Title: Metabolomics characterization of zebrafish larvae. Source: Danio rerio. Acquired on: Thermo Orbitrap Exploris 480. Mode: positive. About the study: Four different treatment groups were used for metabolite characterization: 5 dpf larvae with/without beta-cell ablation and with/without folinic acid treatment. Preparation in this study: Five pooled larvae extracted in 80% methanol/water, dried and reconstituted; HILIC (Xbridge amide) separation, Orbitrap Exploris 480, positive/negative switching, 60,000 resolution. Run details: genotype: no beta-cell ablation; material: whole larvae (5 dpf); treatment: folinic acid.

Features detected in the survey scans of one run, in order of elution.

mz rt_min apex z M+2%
385.245 6.35 8.0e4 - -
363.166 6.36 5.4e5 1 -
174.185 6.36 3.8e5 - -
389.149 6.36 3.4e5 1 -
403.198 6.36 2.5e5 1 -
314.207 6.36 2.0e5 - -
315.127 6.36 1.8e5 - -
188.128 6.36 1.5e5 - -
210.134 6.36 1.4e5 - -
230.059 6.36 8.5e4 - -
253.118 6.38 7.6e5 - -
270.120 6.38 3.4e5 - -
546.488 6.38 2.4e5 1 -
280.129 6.38 1.7e5 - -
305.113 6.38 1.5e5 - -
156.636 6.38 1.3e5 - -
219.134 6.38 1.0e5 - -
524.372 6.38 8.7e4 - -
272.122 6.38 7.9e4 - -
285.156 6.39 1.2e5 - -
283.129 6.39 1.2e5 - -
152.047 6.39 9.3e4 - -
258.124 6.40 5.4e5 1 -
229.110 6.40 4.8e5 - -
345.192 6.40 2.2e5 - -
318.227 6.40 1.7e5 - -
245.092 6.41 3.7e5 - -
159.092 6.41 8.3e4 - -
288.253 6.41 8.0e4 - -
156.152 6.42 2.8e5 - -
276.070 6.42 2.2e5 - -
337.143 6.42 1.8e5 - -
345.278 6.42 1.5e5 - -
186.039 6.42 1.3e5 - -
429.100 6.42 9.0e4 - -
246.124 6.42 8.6e4 - -
247.094 6.43 7.3e5 - -
274.238 6.43 1.6e5 - -
410.129 6.43 8.8e4 - -
237.123 6.44 2.2e5 - -
359.229 6.44 1.0e5 - -
202.021 6.44 8.4e4 - -
429.271 6.45 1.9e5 1 -
328.134 6.45 1.2e5 - -
153.139 6.45 1.1e5 - -
167.011 6.45 1.1e5 - -
162.046 6.45 1.0e5 - -
288.142 6.45 9.4e4 - -
259.086 6.47 5.9e5 1 -
136.062 6.47 3.6e5 - -
260.076 6.47 3.0e5 - -
214.163 6.47 2.7e5 - -
302.197 6.47 1.7e5 - -
252.109 6.47 1.6e5 - -
306.152 6.47 1.0e5 - -
245.177 6.47 9.7e4 - -
316.049 6.47 9.3e4 - -
248.097 6.47 8.2e4 - -
296.099 6.48 5.0e5 - -
312.061 6.48 2.6e5 - -
318.081 6.48 2.5e5 1 -
159.146 6.48 1.5e5 - -
228.123 6.48 1.5e5 - -
209.103 6.48 1.5e5 - -
227.064 6.48 1.2e5 - -
404.146 6.48 1.2e5 - -
234.062 6.48 9.7e4 - -
159.028 6.48 8.3e4 - -
194.067 6.48 8.2e4 - -
264.090 6.48 7.7e4 - -
296.087 6.49 7.6e5 1 -
307.044 6.49 3.2e5 - -
305.092 6.49 2.1e5 - -
145.047 6.49 1.3e5 - -
273.102 6.49 1.0e5 - -
129.066 6.49 1.0e5 - -
244.108 6.50 6.1e5 1 -
252.073 6.50 4.2e5 1 -
300.075 6.50 2.4e5 - -
187.108 6.50 1.7e5 - -
300.116 6.50 1.6e5 - -
260.222 6.50 1.1e5 - -
348.104 6.51 4.1e5 1 -
278.093 6.51 3.1e5 - -
283.110 6.51 2.7e5 - -
149.628 6.51 1.3e5 - -
298.249 6.51 1.2e5 - -
186.058 6.51 1.0e5 - -
268.089 6.51 9.8e4 - -
178.123 6.51 8.7e4 - -
298.114 6.51 8.6e4 - -
210.102 6.51 7.6e4 - -
442.119 6.52 1.4e5 - -
447.136 6.52 1.3e5 - -
425.154 6.52 1.2e5 - -
211.069 6.53 7.1e5 1 -
189.087 6.53 4.9e5 - -
314.161 6.53 4.9e5 1 -
198.105 6.53 3.2e5 - -
246.145 6.53 1.8e5 - -
210.110 6.53 1.5e5 - -
420.138 6.53 1.4e5 - -
220.087 6.55 4.0e5 - -
244.129 6.55 1.8e5 - -
102.128 6.55 1.1e5 - -
175.036 6.55 7.8e4 - -
168.052 6.56 2.9e5 - -
186.112 6.56 2.9e5 1 -
177.123 6.56 1.2e5 - -
153.041 6.56 8.7e4 - -
637.189 6.56 8.6e4 - -
153.054 6.57 5.0e5 1 -
162.059 6.57 4.7e5 - -
197.115 6.57 2.1e5 - -
163.109 6.57 1.6e5 - -
72.081 6.57 1.3e5 - -
210.062 6.57 7.9e4 - -
265.075 6.58 2.9e5 - -
273.121 6.58 1.8e5 - -
655.183 6.58 1.4e5 - -
192.011 6.58 8.6e4 - -
196.021 6.58 8.0e4 - -
124.087 6.58 7.8e4 - -
387.112 6.59 3.6e5 1 -
357.177 6.59 3.4e5 1 -
219.134 6.59 2.7e5 - -
760.223 6.59 1.6e5 - -
279.180 6.59 1.3e5 - -
244.154 6.60 4.1e5 1 -
283.129 6.60 1.1e5 - -
506.207 6.60 8.3e4 - -
399.260 6.60 8.0e4 - -
235.108 6.61 2.7e5 - -
218.081 6.61 1.5e5 - -
258.108 6.61 1.1e5 - -
394.197 6.61 8.0e4 - -
308.146 6.61 7.8e4 - -
192.138 6.61 7.6e4 - -
356.147 6.62 7.4e5 1 -
154.138 6.62 3.7e5 - -
345.102 6.62 3.7e5 1 -
411.125 6.62 3.0e5 1 -
526.153 6.62 9.5e4 - -
343.086 6.62 9.1e4 - -
302.150 6.64 6.9e5 1 -
202.034 6.64 3.5e5 - -
120.080 6.64 3.1e5 - -
526.176 6.64 2.8e5 1 -
174.112 6.64 7.9e4 - -
282.156 6.65 6.7e5 1 -
402.130 6.65 5.9e5 1 -
157.076 6.65 4.3e5 - -
213.187 6.65 2.9e5 - -
194.118 6.65 2.3e5 - -
296.149 6.65 2.0e5 1 -
205.108 6.65 1.7e5 - -
306.049 6.65 1.3e5 - -
181.055 6.65 1.3e5 - -
289.176 6.65 1.2e5 - -
89.107 6.65 1.1e5 - -
189.069 6.65 1.0e5 - -
346.155 6.65 9.8e4 - -
175.086 6.65 8.9e4 - -
146.060 6.66 4.2e5 1 -
359.125 6.66 1.7e5 - -
144.081 6.66 1.7e5 - -
130.065 6.66 1.2e5 - -
282.058 6.66 1.2e5 - -
160.076 6.66 9.8e4 - -
192.105 6.66 8.6e4 - -
132.081 6.66 8.5e4 - -
201.066 6.66 8.0e4 - -
158.084 6.67 3.4e5 - -
160.037 6.67 2.2e5 - -
176.011 6.67 8.4e4 - -
194.067 6.67 7.9e4 - -
409.187 6.68 2.3e5 - -
221.092 6.68 2.2e5 - -
206.095 6.68 2.1e5 - -
219.076 6.68 2.0e5 - -
228.130 6.68 1.2e5 - -
172.145 6.68 8.7e4 - -
497.162 6.69 5.2e5 1 -
220.083 6.69 4.7e5 - -
156.040 6.69 2.6e5 - -
314.208 6.69 2.5e5 - -
307.144 6.69 2.4e5 - -
475.180 6.69 2.0e5 - -
227.079 6.69 1.8e5 - -
346.055 6.69 1.7e5 - -
218.128 6.69 1.6e5 - -
194.092 6.69 1.3e5 - -
198.062 6.69 1.2e5 - -
170.060 6.70 2.0e5 - -
243.053 6.70 1.5e5 - -
261.072 6.70 1.2e5 - -
249.061 6.70 8.9e4 - -
224.103 6.70 8.6e4 - -
239.090 6.71 3.3e5 - -
262.119 6.71 1.8e5 - -
274.176 6.71 1.4e5 - -
403.173 6.71 1.2e5 - -
175.110 6.71 1.0e5 - -
388.135 6.71 7.9e4 - -
176.113 6.73 5.2e5 - -
149.060 6.73 4.6e5 - -
239.113 6.73 2.3e5 - -
190.086 6.73 1.5e5 - -
716.206 6.73 1.4e5 - -
430.162 6.73 1.3e5 - -
107.049 6.73 8.1e4 - -
167.083 6.74 2.2e5 - -
167.083 6.74 2.0e5 - -
131.049 6.74 1.8e5 - -
103.054 6.74 1.7e5 - -
441.135 6.74 8.5e4 - -
369.112 6.74 8.4e4 - -
166.093 6.75 5.6e5 - -
379.149 6.75 1.5e5 - -
166.103 6.75 1.0e5 - -
170.129 6.75 9.2e4 - -
188.092 6.75 8.5e4 - -
203.086 6.75 7.7e4 - -
519.220 6.76 5.0e5 1 -
224.092 6.76 4.0e5 1 -
168.090 6.76 2.0e5 - -
255.111 6.76 1.3e5 - -
408.180 6.76 1.1e5 - -
499.200 6.76 1.1e5 - -
505.301 6.76 7.9e4 2 -
266.075 6.77 5.7e5 1 -
112.051 6.77 4.2e5 - -
278.096 6.77 3.2e5 - -
282.049 6.77 1.9e5 - -
210.050 6.77 1.6e5 - -
541.202 6.77 1.5e5 - -
72.081 6.77 1.4e5 - -
294.070 6.77 1.0e5 - -
301.096 6.77 9.5e4 - -
487.179 6.77 8.8e4 - -
196.047 6.77 8.3e4 - -
260.039 6.77 8.3e4 - -
251.137 6.77 8.0e4 - -
256.090 6.78 7.0e5 1 -
204.044 6.78 3.7e5 - -
330.202 6.78 3.6e5 - -
259.086 6.78 2.8e5 - -
175.119 6.78 2.1e5 - -
119.055 6.78 2.0e5 - -
335.128 6.78 1.2e5 - -
274.055 6.78 1.1e5 - -
352.184 6.78 9.9e4 - -
277.093 6.78 8.9e4 - -
161.129 6.78 8.8e4 - -
138.116 6.78 8.7e4 - -
139.119 6.79 6.6e5 - -
133.099 6.79 2.2e5 - -
276.181 6.79 2.0e5 - -
122.081 6.79 1.3e5 - -
405.123 6.79 1.2e5 - -
92.110 6.80 1.1e5 - -
176.066 6.80 1.1e5 - -
257.075 6.82 7.4e5 1 -
256.104 6.82 4.7e5 1 -
126.066 6.82 4.0e5 - -
273.048 6.82 3.5e5 - -
272.099 6.82 2.4e5 - -
230.158 6.82 2.0e5 - -
255.119 6.82 1.3e5 - -
342.170 6.82 1.2e5 - -
296.124 6.82 1.1e5 - -
176.139 6.82 9.6e4 - -
267.095 6.82 9.2e4 - -
212.197 6.82 9.1e4 - -
278.086 6.82 8.6e4 - -
284.233 6.83 5.1e5 1 -
211.069 6.83 2.0e5 - -
189.087 6.83 1.6e5 - -
220.087 6.83 1.4e5 - -
233.150 6.83 1.3e5 - -
198.105 6.83 1.3e5 - -
366.187 6.83 1.1e5 - -
359.229 6.83 9.3e4 - -
425.276 6.83 9.2e4 - -
227.086 6.83 8.9e4 - -
283.069 6.83 8.6e4 - -
369.123 6.85 2.5e5 1 -
142.620 6.85 2.1e5 - -
290.135 6.85 1.1e5 - -
275.160 6.86 5.4e5 1 -
450.106 6.86 2.3e5 1 -
347.117 6.86 1.2e5 - -
180.102 6.86 1.1e5 - -
282.134 6.86 1.0e5 - -
242.075 6.86 9.8e4 - -
239.103 6.86 8.3e4 - -
183.062 6.87 1.2e5 - -
149.080 6.88 5.9e5 - -
280.090 6.88 3.4e5 - -
147.115 6.88 1.1e5 - -
169.036 6.88 9.2e4 - -
389.203 6.90 4.4e5 1 -
82.052 6.90 2.7e5 - -
241.082 6.90 2.4e5 - -
219.134 6.90 2.1e5 - -
288.113 6.90 1.5e5 - -
413.142 6.90 1.4e5 - -
260.161 6.90 1.3e5 - -
186.112 6.90 9.3e4 - -
158.117 6.90 7.9e4 - -
277.097 6.90 7.8e4 - -
189.123 6.91 5.1e5 - -
228.129 6.91 9.9e4 - -
224.092 6.92 5.8e5 1 -
203.139 6.92 5.0e5 - -
306.081 6.92 3.6e5 - -
311.098 6.92 3.0e5 - -
307.177 6.92 1.4e5 - -
158.129 6.92 1.3e5 - -
175.071 6.92 1.3e5 - -
221.092 6.92 1.1e5 - -
477.238 6.92 8.0e4 - -
119.082 6.93 4.2e5 - -
475.276 6.93 3.0e5 1 -
110.071 6.93 2.5e5 - -
204.028 6.93 1.9e5 - -
334.128 6.93 1.7e5 - -
151.075 6.93 1.7e5 - -
317.230 6.93 1.6e5 - -
461.261 6.93 1.4e5 - -
357.114 6.93 1.4e5 - -
168.102 6.93 1.3e5 - -
176.075 6.93 1.2e5 - -
199.144 6.93 9.7e4 - -
199.059 6.93 9.4e4 - -
332.085 6.93 7.9e4 - -
353.119 6.94 1.9e5 - -
167.069 6.94 1.8e5 - -
158.012 6.94 1.7e5 - -
894.982 6.94 1.2e5 - -
130.086 6.94 1.1e5 - -
385.183 6.94 9.6e4 - -
330.141 6.94 9.0e4 - -
346.055 6.94 7.8e4 - -
224.125 6.95 1.5e5 - -
247.166 6.95 1.1e5 - -
175.062 6.95 9.5e4 - -
256.141 6.96 2.8e5 - -
326.208 6.96 2.0e5 - -
385.135 6.96 2.0e5 - -
498.243 6.96 1.6e5 - -
538.251 6.96 9.4e4 - -
257.056 6.96 8.2e4 - -
131.069 6.96 7.9e4 - -
236.043 6.97 7.6e5 - -
181.028 6.97 6.6e5 - -
278.065 6.97 6.6e5 - -
140.002 6.97 4.9e5 - -
276.071 6.97 4.7e5 - -
244.093 6.97 3.2e5 - -
216.081 6.97 2.9e5 - -
363.153 6.97 2.4e5 - -
574.288 6.97 2.3e5 1 -
417.151 6.97 2.3e5 - -
148.043 6.97 1.4e5 - -
417.136 6.97 1.3e5 - -
374.229 6.97 1.2e5 - -
503.192 6.97 1.2e5 - -
427.156 6.97 1.1e5 - -
95.061 6.97 1.0e5 - -
378.137 6.97 9.1e4 - -
360.213 6.97 8.8e4 - -
199.999 6.97 8.8e4 - -
437.189 6.99 4.7e5 - -
196.083 6.99 4.0e5 - -
241.106 6.99 2.6e5 - -
210.062 6.99 2.6e5 - -
501.194 6.99 2.4e5 - -
194.068 6.99 2.3e5 - -
280.078 6.99 1.9e5 - -
222.098 6.99 1.8e5 - -
296.056 6.99 1.6e5 - -
260.076 6.99 1.4e5 - -
395.168 6.99 1.1e5 - -
292.044 6.99 1.1e5 - -
242.186 6.99 9.9e4 - -
82.053 7.00 4.1e5 - -
306.049 7.00 9.3e4 - -
151.058 7.01 1.7e5 - -
166.053 7.02 2.1e5 - -
316.187 7.02 1.3e5 - -
90.091 7.02 1.3e5 - -
102.055 7.02 9.7e4 - -
156.072 7.03 5.8e5 - -
233.186 7.03 4.7e5 - -
116.107 7.03 4.4e5 - -
208.047 7.03 4.1e5 - -
247.058 7.03 3.6e5 - -
450.133 7.03 1.6e5 - -
216.054 7.03 1.2e5 - -
